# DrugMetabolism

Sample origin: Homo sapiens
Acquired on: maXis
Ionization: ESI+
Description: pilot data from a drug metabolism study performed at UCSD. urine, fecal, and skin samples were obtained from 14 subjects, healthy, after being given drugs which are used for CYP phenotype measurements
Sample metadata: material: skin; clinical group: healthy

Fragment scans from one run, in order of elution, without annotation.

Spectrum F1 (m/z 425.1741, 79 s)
115.0375(0.11), 123.0468(0.06), 166.9779(0.07), 180.9818(0.09), 181.0491(0.06), 185.1099(0.08), 198.0861(0.07), 213.1139(0.08), 219.0510(0.08), 233.0768(0.17), 239.0935(0.11), 245.0799(0.08), 259.0450(0.07), 311.1312(0.08), 320.0771(0.08), 333.0969(0.06), 334.1234(0.06), 337.1059(0.06), 369.0298(0.06), 383.8722(0.07), 396.0572(0.07), 425.1788(1.00)

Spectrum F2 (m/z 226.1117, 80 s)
85.0126(0.22), 105.0266(0.30), 111.1108(0.15), 128.0304(0.23), 142.9503(0.22), 149.0581(0.52), 153.0557(0.22), 153.9863(0.16), 160.9932(0.28), 163.9367(0.21), 169.0429(0.33), 170.0524(0.38), 171.1096(0.17), 187.0567(0.19), 199.1172(0.35), 202.9955(0.27), 209.0755(0.19), 226.1114(1.00)

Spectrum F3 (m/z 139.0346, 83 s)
93.0283(0.17), 97.0579(0.10), 111.0376(0.36), 111.0659(0.04), 125.0347(0.07), 136.0411(0.07), 139.0345(1.00)

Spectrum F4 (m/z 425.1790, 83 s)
157.0314(0.06), 197.0725(0.11), 210.0789(0.07), 213.1012(0.07), 225.1091(0.16), 232.0759(0.05), 249.0731(0.07), 255.0698(0.06), 257.0569(0.08), 265.0778(0.07), 267.1530(0.09), 280.9710(0.07), 283.0297(0.06), 299.0346(0.05), 325.9768(0.06), 328.1184(0.06), 334.0893(0.07), 336.0951(0.06), 339.0100(0.09), 359.2141(0.05), 381.0477(0.10), 425.1781(1.00)

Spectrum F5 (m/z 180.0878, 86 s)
125.0942(0.07), 143.1008(0.07), 144.0790(0.05), 162.0792(0.04), 171.0822(1.00), 172.0845(0.04), 180.0868(0.72)

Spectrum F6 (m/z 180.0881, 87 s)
125.0913(0.08), 143.1014(0.08), 162.0777(0.10), 171.0822(1.00), 180.0878(0.80)

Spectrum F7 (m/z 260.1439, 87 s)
125.0906(0.06), 143.1006(0.11), 162.0772(0.07), 171.0827(0.53), 180.0884(1.00), 181.0967(0.04), 199.0626(0.10), 217.0752(0.11), 235.0837(0.04)

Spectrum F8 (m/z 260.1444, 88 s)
143.1003(0.07), 171.0827(0.35), 172.0832(0.05), 180.0879(1.00), 181.0875(0.04), 199.0650(0.04), 217.0743(0.06)

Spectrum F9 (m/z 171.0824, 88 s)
85.0561(0.03), 109.0354(0.04), 111.0423(0.05), 112.8944(0.03), 125.0512(0.03), 125.0832(0.03), 125.9579(0.04), 126.0871(0.03), 131.9715(0.03), 136.1182(0.04), 143.1048(0.04), 144.0564(0.05), 147.0649(0.04), 152.9809(0.03), 153.0882(0.03), 155.1062(0.04), 159.0793(0.03), 165.0082(0.04), 168.0897(0.05), 171.0832(1.00)

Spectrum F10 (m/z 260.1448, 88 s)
125.0926(0.05), 143.1021(0.09), 171.0827(0.52), 180.0871(1.00), 181.0906(0.04), 217.0714(0.08)

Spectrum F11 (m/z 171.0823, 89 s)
86.9702(0.06), 117.0695(0.09), 127.0463(0.06), 137.0484(0.06), 143.0968(0.07), 144.0329(0.07), 144.0583(0.09), 146.9970(0.08), 151.0695(0.07), 155.1068(0.06), 162.0789(0.16), 171.0842(1.00)

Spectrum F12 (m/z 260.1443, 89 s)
143.1007(0.11), 171.0818(0.48), 180.0877(1.00), 199.0609(0.05), 217.0728(0.05)

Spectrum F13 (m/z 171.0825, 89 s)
109.0265(0.08), 111.0730(0.09), 118.0408(0.08), 125.0933(0.07), 133.0529(0.09), 138.0613(0.09), 151.0603(0.08), 155.1030(0.10), 162.0735(0.10), 162.1923(0.06), 171.0815(1.00)

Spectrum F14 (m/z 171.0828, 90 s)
101.0568(0.03), 105.0643(0.04), 107.0781(0.04), 120.9758(0.04), 125.0944(0.09), 126.0461(0.05), 126.0898(0.03), 130.0076(0.04), 143.0421(0.07), 144.0546(0.07), 148.0565(0.05), 150.0388(0.04), 150.0550(0.04), 151.0289(0.03), 151.0473(0.04), 153.0496(0.04), 154.0932(0.03), 155.0419(0.05), 155.0995(0.04), 162.0793(0.10), 168.0957(0.06), 171.0817(1.00)

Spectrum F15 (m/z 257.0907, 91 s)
97.0580(0.07), 105.0289(0.21), 105.0616(0.07), 119.0782(0.07), 132.9549(0.08), 138.0789(0.07), 143.1015(0.08), 144.0584(0.08), 150.0570(0.09), 162.0819(0.07), 171.0822(0.60), 176.1167(0.07), 180.0877(1.00), 181.0564(0.07), 187.0709(0.09), 189.0947(0.06), 197.1277(0.09), 214.9872(0.09), 215.0384(0.21), 235.0189(0.07), 251.2210(0.10), 255.0587(0.10)

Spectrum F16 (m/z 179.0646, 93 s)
85.0595(0.07), 125.0915(0.12), 127.0469(0.07), 133.1009(0.09), 142.9501(0.06), 142.9988(0.05), 143.0410(0.11), 143.1050(0.13), 167.0468(0.09), 168.0714(0.08), 171.0845(1.00), 172.0832(0.09)

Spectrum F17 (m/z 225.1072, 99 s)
123.0769(0.09), 163.0489(0.09), 172.9539(0.09), 186.9704(0.08), 196.0940(0.08), 207.0569(0.08), 209.1588(0.07), 215.0185(0.05), 216.1133(0.08), 225.1087(1.00)

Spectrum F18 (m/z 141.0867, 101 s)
85.0537(0.05), 95.0724(0.04), 96.0825(0.04), 97.0268(0.04), 97.0591(0.76), 98.0646(0.04), 103.0210(0.05), 107.0761(0.04), 109.0329(0.04), 115.9963(0.09), 118.0411(0.03), 120.0007(0.04), 125.0883(0.08), 128.0370(0.06), 141.0860(1.00)

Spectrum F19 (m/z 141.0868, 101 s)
82.0683(0.04), 83.0767(0.05), 97.0590(1.00), 107.0803(0.05), 109.0415(0.05), 113.0919(0.04), 123.0731(0.13), 125.0841(0.09), 126.0404(0.04), 127.0495(0.14), 128.0298(0.04), 141.0857(0.68)

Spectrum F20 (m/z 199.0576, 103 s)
95.0477(0.13), 112.0330(0.10), 123.0391(0.41), 123.0757(0.09), 129.0321(0.14), 133.0598(0.14), 139.0323(0.09), 140.0419(1.00), 141.0109(0.09), 141.0471(0.12), 155.0690(0.62), 158.9579(0.08), 167.0316(0.10), 168.0288(0.13), 170.0830(0.15), 173.0774(0.30), 174.9671(0.11), 180.0634(0.18), 181.0892(0.13), 182.0845(0.10), 185.1109(0.12)

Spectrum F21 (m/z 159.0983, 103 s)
97.0587(0.20), 99.0690(0.05), 106.9848(0.05), 123.0744(0.12), 124.9963(0.07), 141.0874(1.00), 159.1004(0.09)

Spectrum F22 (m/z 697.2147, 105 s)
115.0332(0.06), 175.0518(0.05), 220.0668(0.06), 268.9731(0.05), 291.9636(0.07), 321.0897(0.06), 334.0836(0.05), 335.1019(0.06), 337.1071(1.00), 338.1061(0.40), 339.0465(0.05), 339.1091(0.09), 365.1513(0.05), 367.0959(0.05), 380.8742(0.05), 381.1436(0.06), 383.0976(0.28), 384.0964(0.18), 429.3727(0.04), 430.1006(0.05), 443.1146(0.04), 507.1710(0.05)

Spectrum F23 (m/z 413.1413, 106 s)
149.0559(0.07), 155.0382(0.08), 225.1011(0.10), 226.1144(0.07), 229.1335(0.07), 250.0818(0.07), 251.0131(0.12), 255.1141(0.12), 255.1910(0.08), 265.9917(0.12), 267.0376(0.09), 273.0812(0.07), 275.0779(0.07), 296.0407(0.08), 313.0291(0.08), 316.1174(0.08), 326.0623(0.07), 337.0920(0.08), 338.0435(0.10), 348.1212(0.07), 395.0946(0.09), 413.1445(1.00)

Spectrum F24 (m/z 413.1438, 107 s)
137.0549(0.08), 149.0525(0.12), 176.0737(0.04), 179.0649(0.06), 181.0450(0.06), 183.1367(0.06), 197.0541(0.10), 225.0429(0.05), 235.0971(0.05), 238.9572(0.06), 250.0844(0.08), 253.0186(0.06), 253.1010(0.09), 260.9962(0.05), 269.1024(0.05), 285.0718(0.05), 288.0554(0.06), 323.0099(0.06), 340.0590(0.05), 393.0214(0.05), 411.0473(0.05), 413.1428(1.00)

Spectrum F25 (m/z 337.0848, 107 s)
79.0475(0.05), 105.0271(0.05), 123.0767(0.06), 141.0862(0.05), 143.0990(0.06), 149.0576(0.05), 177.0564(0.06), 179.0685(0.07), 181.0824(1.00), 183.0937(0.10), 215.0193(0.05), 256.0986(0.07), 263.0819(0.06), 278.1089(0.04), 278.1447(0.05), 281.9566(0.06), 302.1052(0.06), 305.8148(0.05), 313.0284(0.05), 317.0278(0.05), 335.2224(0.05)

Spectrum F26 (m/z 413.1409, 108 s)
148.0732(0.06), 149.0853(0.08), 160.0539(0.07), 189.0499(0.11), 209.0708(0.06), 209.1359(0.05), 211.0932(0.06), 225.1085(0.12), 244.1430(0.09), 251.0936(0.14), 252.0835(0.06), 255.1189(0.06), 257.1418(0.12), 274.1430(0.10), 284.0256(0.06), 334.0848(0.07), 340.9932(0.06), 371.1179(0.07), 381.7368(0.09), 391.3822(0.07), 395.0970(0.08), 413.1386(1.00)

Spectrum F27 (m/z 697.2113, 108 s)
185.0325(0.05), 334.0865(0.05), 337.1035(1.00), 338.1065(0.16), 374.1124(0.04), 383.0966(0.38), 384.0963(0.05), 431.0589(0.05), 497.0492(0.05), 505.1605(0.04)

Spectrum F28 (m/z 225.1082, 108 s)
93.0284(0.07), 105.0283(0.06), 106.0300(0.06), 107.9478(0.05), 128.9453(0.04), 131.0289(0.05), 140.0696(0.05), 141.9573(0.06), 151.0336(0.05), 165.0473(0.05), 183.0689(0.04), 188.0847(0.06), 192.0587(0.10), 193.0670(0.04), 200.9750(0.04), 203.0366(0.11), 209.1461(0.11), 215.0827(0.06), 225.1069(1.00)

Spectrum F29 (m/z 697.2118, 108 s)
289.0740(0.05), 337.1031(1.00), 338.1093(0.19), 365.1411(0.05), 383.0921(0.36), 418.1275(0.07), 488.0683(0.04), 519.1523(0.04)

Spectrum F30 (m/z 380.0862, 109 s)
85.0202(0.17), 109.0240(0.16), 145.0484(0.17), 155.0647(0.16), 181.0484(0.14), 185.0361(0.30), 190.1160(0.10), 191.1273(0.09), 199.0555(1.00), 200.0565(0.19), 209.1151(0.11), 219.0171(0.09), 221.0436(0.12), 223.0957(0.20), 233.1388(0.10), 242.9929(0.11), 277.0677(0.10), 286.0916(0.10), 303.0859(0.44), 304.0899(0.14), 314.0992(0.10), 329.1400(0.10)

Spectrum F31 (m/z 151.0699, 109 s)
89.0559(0.10), 106.0324(0.14), 109.0600(0.08), 119.0429(0.16), 128.0192(0.06), 133.0615(0.07), 139.0442(0.10), 148.0358(0.08), 151.0711(1.00)

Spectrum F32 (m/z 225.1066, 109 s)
84.0704(0.04), 123.0410(0.05), 138.0908(0.06), 149.0452(0.04), 151.0327(0.06), 152.0784(0.05), 156.9871(0.07), 163.0403(0.08), 164.0340(0.06), 165.0903(0.06), 173.0381(0.06), 179.1217(0.06), 182.9422(0.04), 183.0596(0.05), 192.0512(0.06), 202.9670(0.06), 203.0441(0.06), 209.0710(0.04), 225.1085(1.00)

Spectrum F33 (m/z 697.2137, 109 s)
122.0325(0.05), 222.9739(0.05), 288.9932(0.06), 317.1021(0.04), 337.1046(1.00), 337.1717(0.04), 338.1058(0.14), 353.0748(0.04), 353.1278(0.04), 383.0943(0.32), 384.1026(0.08), 388.1439(0.07), 407.0181(0.06), 413.1584(0.07), 441.1153(0.07), 493.0687(0.04), 498.0086(0.05), 556.6474(0.04), 670.0148(0.05)

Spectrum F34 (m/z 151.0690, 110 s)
82.0053(0.04), 89.0560(0.05), 93.0621(0.03), 95.0442(0.03), 95.0517(0.05), 109.0565(0.03), 123.0385(0.03), 128.0173(0.04), 131.9930(0.04), 133.0563(0.05), 135.0462(0.06), 136.0439(0.04), 149.0569(0.04), 151.0715(1.00)

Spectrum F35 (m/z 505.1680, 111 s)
118.9170(0.04), 196.0813(0.07), 200.0988(0.04), 243.0092(0.04), 261.0745(0.04), 264.1260(0.04), 271.1011(0.04), 283.0934(0.04), 297.0881(0.04), 301.1820(0.04), 313.9690(0.06), 317.0846(0.04), 336.2024(0.04), 337.1049(0.37), 348.1145(0.05), 365.0252(0.05), 373.0670(0.05), 389.1674(0.04), 467.1934(0.06), 478.9742(0.04), 503.2897(0.04), 505.1676(1.00)

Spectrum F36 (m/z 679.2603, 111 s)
337.1051(0.43), 338.1140(0.10), 365.1368(1.00), 366.1437(0.13), 367.1429(0.04)

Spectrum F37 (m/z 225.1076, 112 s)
101.9646(0.04), 105.0315(0.08), 151.0741(0.04), 161.1427(0.04), 164.1126(0.03), 166.0845(0.04), 168.0317(0.03), 177.0520(0.04), 184.9671(0.04), 185.0473(0.05), 192.0623(0.10), 196.0509(0.05), 203.0598(0.05), 206.0619(0.04), 207.0962(0.07), 209.0657(0.03), 225.1081(1.00)

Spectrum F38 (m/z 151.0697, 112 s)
91.0511(0.05), 111.0382(0.06), 119.0439(0.05), 136.0592(0.04), 137.0577(0.06), 140.0553(0.05), 149.0585(0.04), 151.0713(1.00)

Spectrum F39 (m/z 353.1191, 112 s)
113.0881(0.09), 136.9234(0.05), 137.0510(0.05), 147.0711(0.08), 162.9899(0.06), 167.0706(0.06), 173.0802(0.06), 192.9888(0.06), 195.0273(0.07), 195.0566(0.14), 224.0952(0.05), 225.1127(0.07), 232.1010(0.08), 233.0472(0.06), 239.0466(0.09), 243.1061(0.08), 261.0745(0.09), 263.0760(0.07), 268.1525(0.08), 306.0761(0.09), 338.0926(0.08), 353.1208(1.00)

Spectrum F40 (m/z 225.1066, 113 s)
83.0433(0.05), 99.0364(0.04), 105.0287(0.05), 109.0934(0.05), 115.0508(0.05), 121.0503(0.05), 136.9255(0.04), 141.9327(0.08), 144.9556(0.07), 169.1156(0.07), 171.0784(0.05), 190.0128(0.04), 192.0602(0.15), 193.0454(0.07), 203.0555(0.19), 207.0622(0.05), 207.0990(0.08), 217.0700(0.05), 225.1082(1.00)

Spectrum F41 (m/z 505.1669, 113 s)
128.1101(0.05), 155.0705(0.03), 159.0984(0.05), 193.0410(0.06), 197.0754(0.04), 240.0647(0.05), 261.0746(0.05), 261.1035(0.07), 265.0712(0.11), 265.1422(0.05), 274.9874(0.04), 285.1227(0.04), 292.1061(0.05), 312.0891(0.03), 337.0997(0.25), 338.1005(0.05), 343.0711(0.03), 382.1134(0.04), 413.2086(0.04), 434.2184(0.04), 461.5183(0.05), 505.1670(1.00)

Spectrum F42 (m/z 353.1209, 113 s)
80.9410(0.08), 157.0710(0.09), 165.0499(0.09), 176.9934(0.07), 183.0964(0.12), 187.1446(0.07), 195.0394(0.07), 195.0610(0.10), 211.0144(0.11), 225.1025(0.08), 226.1074(0.07), 259.0049(0.08), 271.0120(0.11), 278.0687(0.07), 292.1056(0.10), 298.0798(0.11), 332.0863(0.08), 334.1767(0.07), 335.0489(0.06), 351.1612(0.07), 351.2175(0.13), 353.1168(1.00)

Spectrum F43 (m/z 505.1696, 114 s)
129.0075(0.04), 153.0517(0.10), 158.0453(0.06), 198.0648(0.05), 229.0551(0.05), 261.0695(0.05), 265.0657(0.21), 265.1119(0.05), 265.1402(0.07), 321.0931(0.05), 325.1113(0.06), 337.1044(0.28), 338.1064(0.08), 343.0469(0.04), 370.0669(0.06), 380.0861(0.05), 381.6703(0.05), 383.1025(0.06), 412.1172(0.04), 414.1236(0.05), 487.8533(0.04), 505.1679(1.00)

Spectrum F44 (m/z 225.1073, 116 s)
121.0628(0.02), 135.0441(0.03), 145.9256(0.05), 160.0796(0.04), 164.0565(0.04), 168.0313(0.05), 182.0432(0.02), 184.9669(0.04), 186.9506(0.03), 193.0448(0.03), 195.0265(0.03), 197.0165(0.02), 207.0676(0.03), 207.0927(0.04), 207.1339(0.03), 209.0873(0.03), 209.1140(0.03), 223.0923(0.03), 225.1081(1.00)

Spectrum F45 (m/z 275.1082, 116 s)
78.0481(0.07), 134.0923(0.05), 139.0364(0.05), 148.1091(0.07), 161.0126(0.07), 173.0723(0.07), 186.9646(0.04), 190.1342(0.10), 205.0582(0.04), 217.1030(0.08), 224.1046(0.10), 233.9297(0.05), 236.9014(0.05), 243.0316(0.05), 246.0471(0.08), 255.0473(0.05), 259.1237(0.06), 261.0020(0.06), 270.1042(0.05), 275.1101(1.00)

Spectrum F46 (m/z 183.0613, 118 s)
93.0646(0.25), 99.0657(0.31), 100.9371(0.50), 107.0777(0.23), 122.0536(0.25), 123.0775(0.95), 127.9372(0.27), 130.9987(0.23), 133.0221(0.69), 134.0324(0.25), 137.0899(0.27), 141.9527(0.38), 148.9699(0.28), 159.9641(0.44), 165.0490(0.92), 165.0719(0.46), 165.0895(1.00), 166.0486(0.29), 167.1057(0.32), 177.9760(0.27), 181.0736(0.31), 183.0620(0.85)

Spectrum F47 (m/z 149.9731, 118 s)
104.9441(0.02), 105.0278(0.03), 115.0036(0.01), 122.0181(0.02), 134.9495(0.02), 149.9741(1.00)

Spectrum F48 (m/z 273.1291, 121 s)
136.0697(0.04), 153.0096(0.05), 157.9691(0.04), 177.0004(0.04), 181.0428(0.04), 184.1282(0.07), 185.1510(0.05), 188.0698(0.08), 189.0176(0.05), 207.0885(0.05), 209.0002(0.05), 209.1555(0.05), 214.9990(0.04), 215.0162(0.04), 215.0555(0.04), 215.0903(0.27), 216.0885(0.09), 219.1062(0.04), 226.0726(0.07), 252.2807(0.05), 260.0023(0.04), 273.1317(1.00)

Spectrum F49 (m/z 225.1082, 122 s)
105.0327(0.01), 106.0292(0.01), 109.0588(0.02), 119.0319(0.01), 126.0503(0.05), 130.0403(0.01), 137.0520(0.02), 147.0731(0.01), 149.0918(0.01), 151.1053(0.01), 154.0547(0.02), 161.0230(0.01), 167.0613(0.02), 167.1083(0.01), 196.0423(0.02), 207.1329(0.01), 209.0423(0.01), 209.0659(0.01), 209.0876(0.01), 209.1522(0.01), 223.0925(0.06), 225.1085(1.00)

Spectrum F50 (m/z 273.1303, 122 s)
87.0332(0.07), 116.0990(0.06), 117.0516(0.10), 148.0680(0.09), 149.0998(0.06), 151.0715(0.12), 193.0405(0.08), 194.1427(0.06), 202.1410(0.08), 203.1007(0.09), 210.1089(0.08), 213.0338(0.07), 215.0849(0.73), 216.0911(0.13), 217.9646(0.05), 226.1102(0.08), 227.0429(0.07), 240.0273(0.11), 255.0275(0.05), 271.1414(0.08), 273.1273(1.00)

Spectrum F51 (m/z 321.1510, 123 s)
84.0691(0.04), 98.9582(0.05), 123.0421(0.04), 151.0976(0.07), 167.0322(0.04), 174.0216(0.04), 217.2239(0.04), 222.0257(0.04), 232.0565(0.04), 235.0442(0.04), 242.0837(0.04), 261.0605(0.05), 276.0771(0.04), 287.0484(0.05), 287.0984(0.04), 303.0996(0.04), 303.1396(0.74), 304.1428(0.04), 305.1477(0.04), 313.1391(0.05), 318.0023(0.04), 321.1497(1.00)

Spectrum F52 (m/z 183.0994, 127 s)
93.0643(0.10), 95.0799(0.05), 97.0596(0.05), 99.0373(0.06), 109.0968(0.05), 113.0923(0.02), 119.0815(0.07), 122.0696(0.02), 123.0749(0.12), 125.0546(0.23), 137.0914(0.22), 140.9759(0.02), 141.0814(0.02), 141.9555(0.07), 147.0767(0.04), 152.0495(0.02), 155.1020(0.11), 159.9667(0.04), 165.0869(0.50), 183.0984(1.00)

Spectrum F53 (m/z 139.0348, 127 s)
79.0134(0.05), 95.0456(0.04), 99.0008(0.03), 100.0314(0.04), 110.0283(0.04), 111.0161(0.03), 111.0398(0.11), 113.0872(0.04), 121.0580(0.07), 123.0044(0.03), 125.0318(0.05), 126.0426(0.04), 139.0341(1.00)

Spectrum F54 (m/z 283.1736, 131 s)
89.0533(0.87), 90.0584(0.06), 133.0812(1.00), 134.0840(0.08), 177.1090(0.28), 181.0572(0.04), 195.1205(0.08), 223.1711(0.05), 239.1471(0.04), 246.1173(0.06), 253.0782(0.07), 265.1054(0.04), 265.1410(0.05), 267.1520(0.06), 281.1260(0.05), 283.1696(0.52)

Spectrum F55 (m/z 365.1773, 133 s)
129.1009(0.02), 139.0225(0.02), 140.0390(0.03), 167.0705(0.09), 181.0417(0.05), 182.0538(0.02), 183.0566(0.02), 185.0907(0.03), 186.0806(0.03), 191.0695(0.02), 197.0985(0.02), 243.1004(0.03), 250.1133(0.02), 254.1130(0.02), 270.0935(0.02), 301.1124(0.02), 321.1162(0.03), 324.2016(0.03), 345.0909(0.02), 347.1671(0.25), 348.1731(0.03), 365.1759(1.00)

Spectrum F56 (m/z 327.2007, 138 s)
89.0535(0.91), 107.0661(0.04), 129.0538(0.04), 133.0817(1.00), 134.0854(0.09), 177.1088(0.41), 195.1226(0.08), 221.1341(0.07), 239.1494(0.13), 327.2003(0.83)

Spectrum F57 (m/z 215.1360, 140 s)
85.0346(0.02), 95.0876(0.01), 99.0377(0.01), 109.0937(0.02), 112.0701(0.01), 113.0527(0.01), 130.1178(0.04), 139.1063(0.01), 151.1158(0.01), 154.1175(0.01), 155.1040(0.18), 156.1037(0.04), 168.1087(0.01), 172.1264(0.01), 184.0171(0.01), 192.0662(0.01), 195.0954(0.01), 196.1315(0.01), 197.0510(0.01), 198.1447(0.12), 199.1453(0.01), 215.1362(1.00)

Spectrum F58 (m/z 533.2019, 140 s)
155.0610(0.17), 161.0562(0.19), 167.0664(1.00), 181.0847(0.15), 215.1367(0.16), 217.0540(0.16), 217.0846(0.87), 218.0927(0.18), 231.1021(0.31), 241.1355(0.16), 247.0888(0.17), 251.1244(0.16), 337.1024(0.20), 365.1343(0.16), 368.1285(0.17), 383.1463(0.53), 384.1590(0.22), 385.1608(0.71), 386.1635(0.19), 401.1625(0.39), 530.1840(0.24), 531.2174(0.18)

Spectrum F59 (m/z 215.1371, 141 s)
85.0362(0.05), 98.0525(0.05), 111.0768(0.05), 113.0549(0.05), 123.0344(0.07), 126.0642(0.05), 130.1260(0.04), 136.0779(0.04), 144.0774(0.06), 154.1189(0.14), 155.0641(0.05), 155.1029(0.37), 156.1117(0.09), 171.0981(0.05), 179.0601(0.08), 184.0318(0.05), 192.0924(0.07), 196.1313(0.05), 196.9868(0.06), 197.1235(0.11), 215.1343(1.00)

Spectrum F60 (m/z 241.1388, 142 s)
97.0591(0.02), 99.0761(0.03), 107.0815(0.02), 111.0750(0.02), 119.0832(0.02), 125.0909(0.02), 126.0491(0.13), 127.0544(0.02), 129.0887(0.02), 141.0153(0.02), 147.1120(0.02), 151.1035(0.02), 155.1026(0.04), 163.0732(0.02), 165.0854(0.03), 177.1174(0.03), 180.1311(0.02), 183.1013(0.03), 207.1373(0.03), 223.1039(0.11), 225.1495(0.02), 241.1396(1.00)

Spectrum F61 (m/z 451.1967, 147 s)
111.0746(0.25), 137.0538(0.23), 149.0547(0.31), 155.0658(0.33), 167.0658(0.73), 175.0754(0.35), 181.0408(0.24), 183.0576(0.23), 189.0890(0.21), 193.0808(0.29), 211.0894(0.23), 227.0823(0.24), 237.1057(0.28), 243.0956(0.21), 271.0304(0.23), 279.1190(0.24), 281.1370(0.31), 301.1074(0.36), 329.1333(0.34), 347.1437(1.00), 348.1474(0.50), 421.1837(0.58)

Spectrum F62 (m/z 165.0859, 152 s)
84.9506(0.05), 105.0285(0.10), 107.0424(0.05), 119.0806(0.04), 121.0207(0.05), 121.0600(0.05), 123.0766(0.05), 131.0787(0.06), 135.0753(0.05), 147.1099(0.04), 162.0761(0.09), 165.0853(1.00)

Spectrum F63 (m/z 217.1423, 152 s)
79.0489(0.04), 83.0797(0.08), 97.0976(0.06), 107.0778(0.08), 125.0887(0.33), 141.0711(0.03), 143.1028(0.06), 159.0727(0.04), 163.0730(0.05), 175.0346(0.03), 175.0717(0.06), 179.0032(0.05), 180.1014(0.04), 181.1185(0.05), 185.1346(0.05), 189.0888(0.07), 191.1122(0.04), 195.0714(0.04), 201.0914(0.06), 209.0827(0.04), 210.0860(0.04), 217.1413(1.00)
